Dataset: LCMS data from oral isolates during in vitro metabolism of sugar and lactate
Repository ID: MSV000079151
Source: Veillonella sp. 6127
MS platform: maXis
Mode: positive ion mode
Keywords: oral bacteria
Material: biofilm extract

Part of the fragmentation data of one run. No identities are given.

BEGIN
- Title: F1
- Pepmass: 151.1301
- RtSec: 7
│ MZ │ RelativeIntensity (%) │
│ 106.0625 │ 3 │
│ 112.9544 │ 3 │
│ 120.0793 │ 11 │
│ 132.0017 │ 3 │
│ 132.9469 │ 2 │
│ 133.0921 │ 2 │
│ 134.0957 │ 26 │
│ 135.1039 │ 100 │
│ 136.1066 │ 12 │
│ 151.1293 │ 21 │
END

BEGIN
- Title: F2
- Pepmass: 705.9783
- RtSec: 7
│ MZ │ RelativeIntensity (%) │
│ 246.8904 │ 15 │
│ 310.0100 │ 14 │
│ 391.2398 │ 13 │
│ 521.8923 │ 15 │
│ 602.0142 │ 22 │
│ 603.0195 │ 15 │
│ 622.0400 │ 13 │
│ 644.0087 │ 100 │
│ 645.0096 │ 29 │
│ 705.9764 │ 20 │
END

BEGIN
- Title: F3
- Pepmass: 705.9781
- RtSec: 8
│ MZ │ RelativeIntensity (%) │
│ 372.3075 │ 10 │
│ 383.9677 │ 12 │
│ 546.9324 │ 12 │
│ 556.0226 │ 12 │
│ 602.0245 │ 13 │
│ 631.5411 │ 12 │
│ 644.0081 │ 100 │
│ 647.0444 │ 10 │
│ 658.9244 │ 10 │
│ 705.9752 │ 40 │
END

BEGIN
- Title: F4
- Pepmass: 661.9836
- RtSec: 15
│ MZ │ RelativeIntensity (%) │
│ 122.9227 │ 8 │
│ 206.8848 │ 4 │
│ 274.8687 │ 3 │
│ 364.7805 │ 4 │
│ 378.8099 │ 3 │
│ 526.6675 │ 4 │
│ 532.7044 │ 3 │
│ 565.2867 │ 3 │
│ 659.9843 │ 100 │
│ 661.9801 │ 12 │
END

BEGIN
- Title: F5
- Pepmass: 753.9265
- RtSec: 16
│ MZ │ RelativeIntensity (%) │
│ 132.9046 │ 100 │
│ 154.9411 │ 8 │
│ 174.8963 │ 11 │
│ 180.9065 │ 8 │
│ 212.8516 │ 9 │
│ 298.8326 │ 8 │
│ 392.8236 │ 11 │
│ 602.0303 │ 8 │
│ 664.6321 │ 9 │
│ 665.6591 │ 9 │
END

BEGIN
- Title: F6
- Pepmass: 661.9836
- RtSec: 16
│ MZ │ RelativeIntensity (%) │
│ 174.8944 │ 6 │
│ 272.8693 │ 8 │
│ 370.8413 │ 7 │
│ 450.7225 │ 6 │
│ 468.7510 │ 10 │
│ 486.8123 │ 6 │
│ 566.7094 │ 10 │
│ 567.7882 │ 6 │
│ 659.9813 │ 100 │
│ 661.9828 │ 8 │
END

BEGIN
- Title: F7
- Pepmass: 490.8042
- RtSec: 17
│ MZ │ RelativeIntensity (%) │
│ 158.9192 │ 23 │
│ 174.8970 │ 74 │
│ 196.8772 │ 66 │
│ 198.8788 │ 23 │
│ 218.8646 │ 17 │
│ 252.9214 │ 19 │
│ 294.8555 │ 100 │
│ 296.8548 │ 18 │
│ 448.8232 │ 17 │
│ 462.2155 │ 21 │
END

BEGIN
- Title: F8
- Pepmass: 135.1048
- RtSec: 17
│ MZ │ RelativeIntensity (%) │
│ 112.0804 │ 22 │
│ 116.0744 │ 25 │
│ 118.9172 │ 50 │
│ 119.0363 │ 100 │
│ 120.0358 │ 53 │
│ 120.0800 │ 66 │
│ 121.0875 │ 85 │
│ 126.9129 │ 20 │
END

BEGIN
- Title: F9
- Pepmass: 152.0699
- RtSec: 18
│ MZ │ RelativeIntensity (%) │
│ 105.0616 │ 3 │
│ 120.0810 │ 13 │
│ 131.9916 │ 3 │
│ 134.0962 │ 32 │
│ 135.0016 │ 3 │
│ 135.1036 │ 100 │
│ 136.1063 │ 10 │
│ 137.1122 │ 4 │
│ 149.9092 │ 3 │
│ 150.1273 │ 88 │
END

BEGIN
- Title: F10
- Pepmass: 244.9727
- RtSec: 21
│ MZ │ RelativeIntensity (%) │
│ 118.9197 │ 21 │
│ 136.9295 │ 100 │
│ 154.9412 │ 29 │
│ 155.0278 │ 16 │
│ 172.9534 │ 42 │
│ 180.9591 │ 33 │
│ 188.9233 │ 17 │
│ 195.9827 │ 16 │
│ 226.9617 │ 33 │
│ 244.9712 │ 49 │
END

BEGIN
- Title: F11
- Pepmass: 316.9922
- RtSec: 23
│ MZ │ RelativeIntensity (%) │
│ 136.9301 │ 100 │
│ 154.9400 │ 35 │
│ 172.9497 │ 28 │
│ 180.9569 │ 26 │
│ 226.9617 │ 60 │
│ 232.0079 │ 14 │
│ 234.9059 │ 15 │
│ 244.9713 │ 69 │
│ 252.9170 │ 13 │
│ 262.9850 │ 15 │
END

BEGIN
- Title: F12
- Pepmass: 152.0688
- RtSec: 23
│ MZ │ RelativeIntensity (%) │
│ 119.0195 │ 5 │
│ 120.0816 │ 7 │
│ 131.9869 │ 3 │
│ 134.0577 │ 5 │
│ 134.0948 │ 19 │
│ 135.1037 │ 57 │
│ 136.1067 │ 12 │
│ 137.1133 │ 3 │
│ 138.1132 │ 3 │
│ 150.1266 │ 100 │
END

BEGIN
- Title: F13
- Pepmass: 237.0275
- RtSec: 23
│ MZ │ RelativeIntensity (%) │
│ 96.9445 │ 18 │
│ 110.0703 │ 44 │
│ 112.9881 │ 17 │
│ 113.0368 │ 18 │
│ 132.9697 │ 15 │
│ 153.0639 │ 16 │
│ 163.9418 │ 18 │
│ 185.9019 │ 28 │
│ 191.0243 │ 16 │
│ 235.1172 │ 100 │
END

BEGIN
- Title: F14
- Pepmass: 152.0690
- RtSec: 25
│ MZ │ RelativeIntensity (%) │
│ 110.0437 │ 5 │
│ 129.0154 │ 5 │
│ 132.0033 │ 9 │
│ 134.0945 │ 22 │
│ 134.9483 │ 5 │
│ 135.1025 │ 80 │
│ 136.1069 │ 13 │
│ 138.9682 │ 5 │
│ 148.1089 │ 6 │
│ 150.1267 │ 100 │
END

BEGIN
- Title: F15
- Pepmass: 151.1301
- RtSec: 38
│ MZ │ RelativeIntensity (%) │
│ 112.9584 │ 3 │
│ 120.0751 │ 5 │
│ 128.9860 │ 8 │
│ 132.0013 │ 8 │
│ 134.0968 │ 16 │
│ 135.1038 │ 100 │
│ 136.1052 │ 7 │
│ 136.9331 │ 3 │
│ 148.1210 │ 4 │
│ 151.1304 │ 16 │
END

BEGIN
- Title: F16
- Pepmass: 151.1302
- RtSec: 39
│ MZ │ RelativeIntensity (%) │
│ 90.9782 │ 5 │
│ 91.9337 │ 4 │
│ 118.9218 │ 5 │
│ 120.0790 │ 24 │
│ 122.0940 │ 5 │
│ 132.0038 │ 9 │
│ 134.0963 │ 45 │
│ 135.1033 │ 100 │
│ 136.1065 │ 22 │
│ 151.1280 │ 27 │
END

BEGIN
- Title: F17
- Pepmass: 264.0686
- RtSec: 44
│ MZ │ RelativeIntensity (%) │
│ 128.9816 │ 17 │
│ 136.9283 │ 27 │
│ 174.9034 │ 21 │
│ 177.1690 │ 17 │
│ 181.0963 │ 19 │
│ 195.9678 │ 18 │
│ 203.0790 │ 100 │
│ 207.1712 │ 18 │
│ 246.2027 │ 17 │
│ 264.0659 │ 19 │
END

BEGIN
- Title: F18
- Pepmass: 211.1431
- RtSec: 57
│ MZ │ RelativeIntensity (%) │
│ 134.9251 │ 19 │
│ 136.9532 │ 16 │
│ 137.0999 │ 14 │
│ 158.9679 │ 15 │
│ 165.0035 │ 16 │
│ 170.0081 │ 16 │
│ 178.9934 │ 18 │
│ 193.0018 │ 16 │
│ 193.1317 │ 16 │
│ 211.1412 │ 100 │
END

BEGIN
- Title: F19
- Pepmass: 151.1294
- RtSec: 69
│ MZ │ RelativeIntensity (%) │
│ 107.0743 │ 5 │
│ 120.0803 │ 10 │
│ 122.0984 │ 5 │
│ 132.0014 │ 7 │
│ 134.0945 │ 45 │
│ 135.1035 │ 100 │
│ 136.1064 │ 11 │
│ 139.0339 │ 5 │
│ 148.1108 │ 6 │
│ 151.1314 │ 22 │
END

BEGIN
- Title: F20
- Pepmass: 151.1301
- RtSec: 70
│ MZ │ RelativeIntensity (%) │
│ 118.0661 │ 11 │
│ 118.9805 │ 6 │
│ 120.0798 │ 10 │
│ 132.0020 │ 9 │
│ 134.0955 │ 36 │
│ 135.1033 │ 100 │
│ 136.1065 │ 24 │
│ 137.1165 │ 6 │
│ 149.1143 │ 6 │
│ 151.1299 │ 18 │
END

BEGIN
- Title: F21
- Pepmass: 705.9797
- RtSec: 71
│ MZ │ RelativeIntensity (%) │
│ 365.1342 │ 18 │
│ 419.4026 │ 16 │
│ 473.9178 │ 11 │
│ 492.8281 │ 11 │
│ 534.3500 │ 13 │
│ 562.1207 │ 12 │
│ 623.9166 │ 13 │
│ 644.0071 │ 100 │
│ 645.0159 │ 44 │
│ 705.9780 │ 30 │
END

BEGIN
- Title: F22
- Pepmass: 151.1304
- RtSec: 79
│ MZ │ RelativeIntensity (%) │
│ 104.0473 │ 7 │
│ 108.0837 │ 7 │
│ 120.0801 │ 23 │
│ 131.9994 │ 9 │
│ 132.0806 │ 7 │
│ 134.0956 │ 26 │
│ 135.1036 │ 100 │
│ 136.1073 │ 19 │
│ 136.9252 │ 6 │
│ 151.1297 │ 19 │
END

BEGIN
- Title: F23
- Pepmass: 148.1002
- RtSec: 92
│ MZ │ RelativeIntensity (%) │
│ 88.9527 │ 8 │
│ 106.0020 │ 6 │
│ 120.0771 │ 8 │
│ 124.0195 │ 9 │
│ 130.0324 │ 10 │
│ 132.0028 │ 6 │
│ 134.0946 │ 22 │
│ 135.1028 │ 100 │
│ 136.9485 │ 6 │
│ 146.0597 │ 9 │
END

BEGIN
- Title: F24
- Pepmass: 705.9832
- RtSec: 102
│ MZ │ RelativeIntensity (%) │
│ 314.9489 │ 8 │
│ 393.9720 │ 8 │
│ 485.9026 │ 10 │
│ 536.4035 │ 8 │
│ 602.0251 │ 17 │
│ 622.3860 │ 9 │
│ 644.0078 │ 100 │
│ 644.0837 │ 8 │
│ 645.0153 │ 32 │
│ 705.9771 │ 16 │
END

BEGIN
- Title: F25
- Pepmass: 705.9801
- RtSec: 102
│ MZ │ RelativeIntensity (%) │
│ 242.9097 │ 10 │
│ 483.8779 │ 10 │
│ 495.1811 │ 10 │
│ 518.0248 │ 9 │
│ 543.8965 │ 12 │
│ 582.0168 │ 14 │
│ 586.9100 │ 10 │
│ 644.0112 │ 100 │
│ 645.0144 │ 41 │
│ 705.9861 │ 43 │
END

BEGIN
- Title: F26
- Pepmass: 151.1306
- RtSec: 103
│ MZ │ RelativeIntensity (%) │
│ 90.9820 │ 10 │
│ 105.9999 │ 10 │
│ 110.9747 │ 10 │
│ 120.0788 │ 34 │
│ 132.0027 │ 10 │
│ 134.0951 │ 46 │
│ 135.1036 │ 100 │
│ 136.1049 │ 21 │
│ 137.1098 │ 9 │
│ 151.1298 │ 39 │
END

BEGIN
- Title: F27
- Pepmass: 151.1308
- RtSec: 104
│ MZ │ RelativeIntensity (%) │
│ 105.0656 │ 8 │
│ 106.0266 │ 7 │
│ 107.0742 │ 9 │
│ 110.0938 │ 10 │
│ 132.0058 │ 15 │
│ 134.0950 │ 44 │
│ 135.1032 │ 100 │
│ 136.1076 │ 26 │
│ 148.1088 │ 9 │
│ 151.1305 │ 39 │
END

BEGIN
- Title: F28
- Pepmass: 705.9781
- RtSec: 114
│ MZ │ RelativeIntensity (%) │
│ 291.9403 │ 8 │
│ 387.0268 │ 7 │
│ 473.9914 │ 8 │
│ 518.0073 │ 8 │
│ 582.0143 │ 12 │
│ 602.0202 │ 10 │
│ 616.3881 │ 8 │
│ 644.0102 │ 100 │
│ 645.0045 │ 26 │
│ 705.9760 │ 18 │
END

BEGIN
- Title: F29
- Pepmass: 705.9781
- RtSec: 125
│ MZ │ RelativeIntensity (%) │
│ 415.3123 │ 9 │
│ 442.2819 │ 10 │
│ 505.4956 │ 10 │
│ 520.0064 │ 10 │
│ 588.4396 │ 9 │
│ 602.0242 │ 16 │
│ 644.0083 │ 100 │
│ 645.0227 │ 13 │
│ 678.0183 │ 12 │
│ 705.9736 │ 11 │
END

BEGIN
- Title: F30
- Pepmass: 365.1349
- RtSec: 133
│ MZ │ RelativeIntensity (%) │
│ 188.9206 │ 15 │
│ 194.9143 │ 15 │
│ 228.1319 │ 20 │
│ 239.1372 │ 14 │
│ 284.9034 │ 14 │
│ 301.2179 │ 16 │
│ 302.9716 │ 16 │
│ 324.2383 │ 14 │
│ 325.2123 │ 16 │
│ 365.1333 │ 100 │
END

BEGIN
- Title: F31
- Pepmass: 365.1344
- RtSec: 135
│ MZ │ RelativeIntensity (%) │
│ 215.9855 │ 21 │
│ 252.9528 │ 14 │
│ 258.9097 │ 20 │
│ 297.8802 │ 16 │
│ 301.9195 │ 15 │
│ 305.0085 │ 14 │
│ 318.9760 │ 15 │
│ 323.2285 │ 18 │
│ 328.9354 │ 15 │
│ 365.1347 │ 100 │
END

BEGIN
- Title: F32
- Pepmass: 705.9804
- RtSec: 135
│ MZ │ RelativeIntensity (%) │
│ 163.0664 │ 8 │
│ 308.9872 │ 8 │
│ 456.8906 │ 9 │
│ 458.0143 │ 8 │
│ 459.1437 │ 8 │
│ 590.3674 │ 11 │
│ 644.0064 │ 100 │
│ 645.0129 │ 22 │
│ 680.1291 │ 8 │
│ 705.9813 │ 10 │
END

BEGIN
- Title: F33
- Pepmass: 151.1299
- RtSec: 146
│ MZ │ RelativeIntensity (%) │
│ 105.0604 │ 10 │
│ 121.0912 │ 9 │
│ 122.0941 │ 8 │
│ 128.0206 │ 8 │
│ 130.0484 │ 10 │
│ 132.0030 │ 10 │
│ 134.0971 │ 52 │
│ 134.9392 │ 10 │
│ 135.1033 │ 100 │
│ 151.1307 │ 38 │
END

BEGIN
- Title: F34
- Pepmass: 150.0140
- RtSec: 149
│ MZ │ RelativeIntensity (%) │
│ 91.0545 │ 6 │
│ 120.0809 │ 20 │
│ 121.0845 │ 8 │
│ 122.0589 │ 8 │
│ 128.0159 │ 8 │
│ 130.0052 │ 5 │
│ 132.0039 │ 5 │
│ 134.0953 │ 50 │
│ 135.1028 │ 100 │
│ 136.1064 │ 15 │
END

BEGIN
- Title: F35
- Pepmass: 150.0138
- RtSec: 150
│ MZ │ RelativeIntensity (%) │
│ 100.9593 │ 7 │
│ 106.0667 │ 7 │
│ 112.0255 │ 7 │
│ 116.9335 │ 8 │
│ 120.0815 │ 9 │
│ 134.0961 │ 48 │
│ 135.1031 │ 100 │
│ 136.1078 │ 10 │
│ 139.0598 │ 7 │
│ 148.1138 │ 8 │
END

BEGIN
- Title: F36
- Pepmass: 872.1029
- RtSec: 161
│ MZ │ RelativeIntensity (%) │
│ 490.9612 │ 15 │
│ 502.0074 │ 16 │
│ 643.8386 │ 14 │
│ 644.0087 │ 100 │
│ 645.0150 │ 27 │
│ 647.9102 │ 17 │
│ 695.4851 │ 17 │
│ 713.8858 │ 14 │
│ 736.3939 │ 17 │
│ 796.1682 │ 16 │
END

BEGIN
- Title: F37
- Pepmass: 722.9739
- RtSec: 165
│ MZ │ RelativeIntensity (%) │
│ 286.9294 │ 12 │
│ 382.9268 │ 14 │
│ 417.9774 │ 13 │
│ 528.6469 │ 19 │
│ 548.8140 │ 16 │
│ 591.8725 │ 17 │
│ 644.0081 │ 100 │
│ 645.0188 │ 20 │
│ 646.0825 │ 13 │
│ 653.4079 │ 13 │
END

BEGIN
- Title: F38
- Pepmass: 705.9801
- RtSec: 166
│ MZ │ RelativeIntensity (%) │
│ 336.9829 │ 7 │
│ 372.9373 │ 8 │
│ 518.0117 │ 8 │
│ 602.0184 │ 11 │
│ 640.9783 │ 8 │
│ 644.0079 │ 100 │
│ 645.0175 │ 12 │
│ 646.0292 │ 12 │
│ 647.0339 │ 9 │
│ 705.9887 │ 21 │
END

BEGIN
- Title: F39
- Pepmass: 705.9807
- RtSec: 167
│ MZ │ RelativeIntensity (%) │
│ 319.9274 │ 7 │
│ 360.1241 │ 7 │
│ 367.8927 │ 8 │
│ 372.1728 │ 8 │
│ 615.6177 │ 6 │
│ 619.5546 │ 8 │
│ 644.0096 │ 100 │
│ 645.0040 │ 25 │
│ 668.0075 │ 7 │
│ 705.9873 │ 19 │
END

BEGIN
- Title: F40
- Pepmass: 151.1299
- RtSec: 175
│ MZ │ RelativeIntensity (%) │
│ 90.9403 │ 5 │
│ 91.0067 │ 6 │
│ 91.0545 │ 6 │
│ 103.0537 │ 5 │
│ 120.0797 │ 21 │
│ 128.0207 │ 5 │
│ 132.0020 │ 7 │
│ 134.0962 │ 25 │
│ 135.1040 │ 100 │
│ 151.1289 │ 11 │
END

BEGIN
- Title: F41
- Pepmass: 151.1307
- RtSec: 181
│ MZ │ RelativeIntensity (%) │
│ 93.0189 │ 8 │
│ 93.0669 │ 7 │
│ 104.0502 │ 8 │
│ 106.0659 │ 7 │
│ 120.0773 │ 25 │
│ 128.0250 │ 8 │
│ 134.0956 │ 50 │
│ 135.1029 │ 100 │
│ 136.1076 │ 28 │
│ 151.1301 │ 22 │
END

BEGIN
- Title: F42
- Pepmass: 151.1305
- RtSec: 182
│ MZ │ RelativeIntensity (%) │
│ 108.0507 │ 7 │
│ 109.0044 │ 6 │
│ 120.0815 │ 8 │
│ 125.0564 │ 6 │
│ 131.0079 │ 6 │
│ 132.0061 │ 7 │
│ 134.0956 │ 41 │
│ 135.1035 │ 100 │
│ 136.1059 │ 11 │
│ 151.1289 │ 30 │
END

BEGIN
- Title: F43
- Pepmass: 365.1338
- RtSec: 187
│ MZ │ RelativeIntensity (%) │
│ 161.0775 │ 16 │
│ 185.9127 │ 23 │
│ 233.1218 │ 16 │
│ 251.9283 │ 18 │
│ 280.8365 │ 16 │
│ 311.0372 │ 18 │
│ 341.2340 │ 24 │
│ 341.9513 │ 20 │
│ 360.0975 │ 17 │
│ 365.1366 │ 100 │
END

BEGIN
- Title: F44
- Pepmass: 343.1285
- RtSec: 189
│ MZ │ RelativeIntensity (%) │
│ 163.0728 │ 28 │
│ 177.0206 │ 14 │
│ 212.8499 │ 14 │
│ 222.9404 │ 14 │
│ 223.0534 │ 14 │
│ 235.0981 │ 15 │
│ 303.8696 │ 15 │
│ 323.2357 │ 15 │
│ 325.1134 │ 13 │
│ 343.1273 │ 100 │
END

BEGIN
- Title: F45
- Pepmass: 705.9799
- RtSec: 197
│ MZ │ RelativeIntensity (%) │
│ 341.2636 │ 14 │
│ 366.1123 │ 13 │
│ 397.9205 │ 13 │
│ 543.4700 │ 12 │
│ 570.8792 │ 13 │
│ 602.0200 │ 18 │
│ 620.9177 │ 14 │
│ 644.0055 │ 100 │
│ 645.0164 │ 26 │
│ 705.9886 │ 33 │
END

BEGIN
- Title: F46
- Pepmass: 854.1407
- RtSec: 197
│ MZ │ RelativeIntensity (%) │
│ 232.0383 │ 16 │
│ 235.1073 │ 12 │
│ 576.9055 │ 12 │
│ 613.5357 │ 12 │
│ 623.0520 │ 12 │
│ 644.0065 │ 100 │
│ 645.0096 │ 26 │
│ 749.3143 │ 13 │
│ 765.2568 │ 13 │
│ 851.0414 │ 12 │
END

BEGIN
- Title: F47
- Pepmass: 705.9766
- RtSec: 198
│ MZ │ RelativeIntensity (%) │
│ 216.1290 │ 11 │
│ 274.9677 │ 12 │
│ 337.0230 │ 12 │
│ 423.2835 │ 11 │
│ 526.0784 │ 13 │
│ 536.2102 │ 12 │
│ 622.0302 │ 14 │
│ 644.0098 │ 100 │
│ 645.0175 │ 34 │
│ 705.9814 │ 21 │
END

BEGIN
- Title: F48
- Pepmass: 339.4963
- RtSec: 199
│ MZ │ RelativeIntensity (%) │
│ 222.0559 │ 70 │
│ 237.0875 │ 65 │
│ 261.1306 │ 45 │
│ 265.0856 │ 100 │
│ 277.0739 │ 43 │
│ 278.0222 │ 46 │
│ 282.0933 │ 64 │
│ 288.0835 │ 49 │
│ 297.1101 │ 89 │
│ 337.1003 │ 89 │
END

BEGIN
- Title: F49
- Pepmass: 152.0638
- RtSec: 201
│ MZ │ RelativeIntensity (%) │
│ 106.0000 │ 4 │
│ 106.0676 │ 3 │
│ 108.0796 │ 4 │
│ 116.0443 │ 4 │
│ 120.0575 │ 6 │
│ 134.0969 │ 18 │
│ 135.1037 │ 34 │
│ 136.1061 │ 9 │
│ 140.0567 │ 6 │
│ 150.1268 │ 100 │
END

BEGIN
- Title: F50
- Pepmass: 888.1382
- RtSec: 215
│ MZ │ RelativeIntensity (%) │
│ 267.1097 │ 51 │
│ 268.1071 │ 19 │
│ 391.8657 │ 6 │
│ 459.8351 │ 6 │
│ 461.9586 │ 7 │
│ 470.3849 │ 6 │
│ 546.8297 │ 9 │
│ 644.0095 │ 100 │
│ 645.0120 │ 11 │
│ 646.0063 │ 8 │
END

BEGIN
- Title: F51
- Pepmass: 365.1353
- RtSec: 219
│ MZ │ RelativeIntensity (%) │
│ 121.9952 │ 13 │
│ 191.9886 │ 19 │
│ 257.9085 │ 17 │
│ 268.9420 │ 17 │
│ 317.9159 │ 14 │
│ 325.9167 │ 15 │
│ 326.9462 │ 17 │
│ 341.0909 │ 14 │
│ 341.2416 │ 23 │
│ 365.1324 │ 100 │
END

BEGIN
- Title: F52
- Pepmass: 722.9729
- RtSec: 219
│ MZ │ RelativeIntensity (%) │
│ 178.9616 │ 11 │
│ 276.9448 │ 12 │
│ 374.7305 │ 12 │
│ 540.8658 │ 12 │
│ 546.9042 │ 15 │
│ 593.2873 │ 14 │
│ 602.0499 │ 12 │
│ 615.8895 │ 12 │
│ 631.8560 │ 12 │
│ 644.0051 │ 100 │
END

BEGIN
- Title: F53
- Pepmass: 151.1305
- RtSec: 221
│ MZ │ RelativeIntensity (%) │
│ 110.0103 │ 4 │
│ 119.0760 │ 4 │
│ 120.0805 │ 9 │
│ 121.0868 │ 4 │
│ 128.0160 │ 4 │
│ 132.0785 │ 3 │
│ 134.0952 │ 42 │
│ 135.1032 │ 100 │
│ 136.1053 │ 6 │
│ 151.1299 │ 13 │
END

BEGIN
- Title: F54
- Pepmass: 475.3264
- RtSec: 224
│ MZ │ RelativeIntensity (%) │
│ 164.9832 │ 15 │
│ 239.1035 │ 15 │
│ 286.9126 │ 13 │
│ 382.3975 │ 17 │
│ 385.2203 │ 14 │
│ 403.0504 │ 14 │
│ 403.2302 │ 12 │
│ 421.0020 │ 14 │
│ 427.7009 │ 12 │
│ 475.3256 │ 100 │
END

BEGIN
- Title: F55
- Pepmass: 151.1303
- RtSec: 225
│ MZ │ RelativeIntensity (%) │
│ 108.0838 │ 6 │
│ 118.0618 │ 6 │
│ 119.0826 │ 5 │
│ 120.0795 │ 12 │
│ 122.0949 │ 6 │
│ 129.0178 │ 5 │
│ 134.0948 │ 51 │
│ 135.1041 │ 100 │
│ 136.1102 │ 8 │
│ 151.1295 │ 19 │
END

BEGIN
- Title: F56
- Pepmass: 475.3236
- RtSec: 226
│ MZ │ RelativeIntensity (%) │
│ 220.9954 │ 9 │
│ 222.0944 │ 9 │
│ 229.0166 │ 10 │
│ 245.1296 │ 9 │
│ 257.0717 │ 10 │
│ 265.9379 │ 8 │
│ 283.0777 │ 10 │
│ 452.5548 │ 15 │
│ 453.5490 │ 9 │
│ 475.3224 │ 100 │
END

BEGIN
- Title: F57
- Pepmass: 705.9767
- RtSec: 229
│ MZ │ RelativeIntensity (%) │
│ 168.0082 │ 11 │
│ 420.2304 │ 12 │
│ 497.9931 │ 10 │
│ 524.9058 │ 9 │
│ 567.8920 │ 11 │
│ 592.8945 │ 10 │
│ 644.0115 │ 100 │
│ 645.0110 │ 19 │
│ 646.0146 │ 10 │
│ 705.9725 │ 20 │
END

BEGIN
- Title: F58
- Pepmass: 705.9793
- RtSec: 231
│ MZ │ RelativeIntensity (%) │
│ 362.8485 │ 12 │
│ 364.9213 │ 9 │
│ 374.9886 │ 9 │
│ 381.4211 │ 10 │
│ 454.9700 │ 11 │
│ 473.7403 │ 10 │
│ 644.0100 │ 100 │
│ 644.6972 │ 10 │
│ 645.0156 │ 24 │
│ 705.9796 │ 23 │
END

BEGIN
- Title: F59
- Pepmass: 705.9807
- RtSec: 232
│ MZ │ RelativeIntensity (%) │
│ 227.0811 │ 10 │
│ 365.1418 │ 10 │
│ 428.9694 │ 11 │
│ 441.9431 │ 15 │
│ 457.9378 │ 9 │
│ 547.1880 │ 9 │
│ 602.0312 │ 15 │
│ 644.0067 │ 100 │
│ 653.4536 │ 10 │
│ 705.9801 │ 23 │
END

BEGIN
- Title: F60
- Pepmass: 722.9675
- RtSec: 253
│ MZ │ RelativeIntensity (%) │
│ 174.9534 │ 12 │
│ 344.9428 │ 13 │
│ 358.9544 │ 11 │
│ 441.9726 │ 10 │
│ 601.3861 │ 11 │
│ 640.1526 │ 13 │
│ 644.0081 │ 100 │
│ 677.3973 │ 11 │
│ 696.6771 │ 10 │
│ 719.8699 │ 13 │
END
